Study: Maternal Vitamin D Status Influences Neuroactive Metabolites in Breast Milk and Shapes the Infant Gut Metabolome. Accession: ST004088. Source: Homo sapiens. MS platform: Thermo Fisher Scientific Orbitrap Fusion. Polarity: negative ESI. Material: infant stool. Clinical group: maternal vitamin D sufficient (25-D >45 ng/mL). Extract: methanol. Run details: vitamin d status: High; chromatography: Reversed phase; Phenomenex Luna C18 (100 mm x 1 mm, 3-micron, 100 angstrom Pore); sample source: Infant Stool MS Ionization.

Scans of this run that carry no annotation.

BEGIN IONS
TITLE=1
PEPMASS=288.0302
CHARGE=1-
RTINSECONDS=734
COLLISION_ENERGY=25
85.1160 1
95.9984 1
144.1828 1
171.9826 6
172.9908 2
191.7766 1
202.0788 100
202.1012 11
202.1075 5
202.8870 3
229.0169 4
244.0405 11
288.0311 5
END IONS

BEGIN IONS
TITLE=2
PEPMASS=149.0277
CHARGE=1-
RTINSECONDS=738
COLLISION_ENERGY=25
54.2503 8
58.2400 9
58.2688 8
68.3601 8
69.8521 8
83.2038 8
84.8308 10
88.2423 7
88.5122 8
91.2919 8
101.0242 14
102.3665 8
104.9421 13
110.5946 7
111.4256 8
149.0276 100
END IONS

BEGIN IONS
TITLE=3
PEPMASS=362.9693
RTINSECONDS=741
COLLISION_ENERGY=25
118.9924 5
135.0450 2
163.0402 5
168.9893 13
181.0506 49
200.2126 1
201.0704 2
202.0788 100
202.1011 12
202.1073 6
202.1145 3
202.8877 3
224.7853 1
238.1444 1
318.9796 12
END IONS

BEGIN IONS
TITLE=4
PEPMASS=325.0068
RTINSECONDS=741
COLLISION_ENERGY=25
88.9329 2
101.9406 13
106.9435 1
145.9306 21
201.0713 1
202.0443 5
202.0504 6
202.0788 100
202.1011 10
202.1074 4
216.0894 1
218.8366 1
263.9779 2
325.0072 16
END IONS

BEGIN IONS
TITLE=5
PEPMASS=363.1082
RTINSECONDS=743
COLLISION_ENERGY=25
163.0399 4
168.9894 11
173.5475 2
181.0507 100
182.0540 8
201.0705 1
201.2748 2
202.0382 3
202.0415 2
202.0788 85
202.1012 8
202.1074 4
202.1135 3
202.8874 3
318.9573 1
318.9795 46
319.0014 2
319.9825 3
END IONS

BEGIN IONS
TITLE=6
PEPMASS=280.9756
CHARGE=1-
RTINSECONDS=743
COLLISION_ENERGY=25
67.9102 2
100.9333 11
107.0502 3
162.9851 15
202.0788 100
202.1011 8
202.1074 5
202.8883 4
206.8434 2
206.9756 3
218.9756 5
236.9857 9
252.9809 9
END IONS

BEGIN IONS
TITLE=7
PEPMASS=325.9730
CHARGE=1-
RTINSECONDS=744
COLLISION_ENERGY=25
87.9249 1
88.9329 2
91.0638 1
101.9406 27
103.9198 2
106.9434 2
109.8882 1
145.9306 45
156.1457 1
168.1440 1
178.8449 1
180.0666 2
202.0788 100
202.1010 10
202.1078 5
202.8871 3
235.9776 1
253.9485 1
END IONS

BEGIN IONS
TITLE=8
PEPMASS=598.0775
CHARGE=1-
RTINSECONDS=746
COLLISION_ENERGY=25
201.0711 1
202.0379 3
202.0433 2
202.0504 6
202.0788 100
202.1011 10
202.1077 5
202.1134 3
235.9779 12
308.9699 1
310.0304 1
372.0331 2
416.0208 19
417.0276 5
END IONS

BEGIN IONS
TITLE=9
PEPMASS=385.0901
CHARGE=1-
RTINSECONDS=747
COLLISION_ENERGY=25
181.0506 8
202.0381 3
202.0411 2
202.0502 9
202.0788 100
202.1012 11
202.1079 3
202.1135 4
202.8883 2
385.0912 2
END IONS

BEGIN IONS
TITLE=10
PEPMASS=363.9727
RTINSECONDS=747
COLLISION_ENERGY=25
83.9649 1
118.9923 4
135.0450 4
163.0399 11
168.9893 12
181.0506 72
182.0539 6
202.0386 3
202.0431 2
202.0788 100
202.1010 11
202.1077 6
202.1202 2
202.8875 2
211.8032 1
257.9910 1
318.9799 12
361.9603 1
END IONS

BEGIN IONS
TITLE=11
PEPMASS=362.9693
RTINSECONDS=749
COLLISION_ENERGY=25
66.0329 1
118.9923 5
163.0397 3
168.9893 13
169.9940 1
181.0506 21
199.8797 1
201.0712 1
202.0499 7
202.0788 100
202.1012 9
202.1141 2
313.0750 1
318.9800 17
END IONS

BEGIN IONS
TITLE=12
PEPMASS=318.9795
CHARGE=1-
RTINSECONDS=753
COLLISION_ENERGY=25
70.0138 1
118.9923 18
168.9893 46
202.0389 3
202.0426 3
202.0788 100
202.1011 11
202.1074 5
202.1135 4
202.8875 4
248.8368 1
260.0744 1
318.9798 40
END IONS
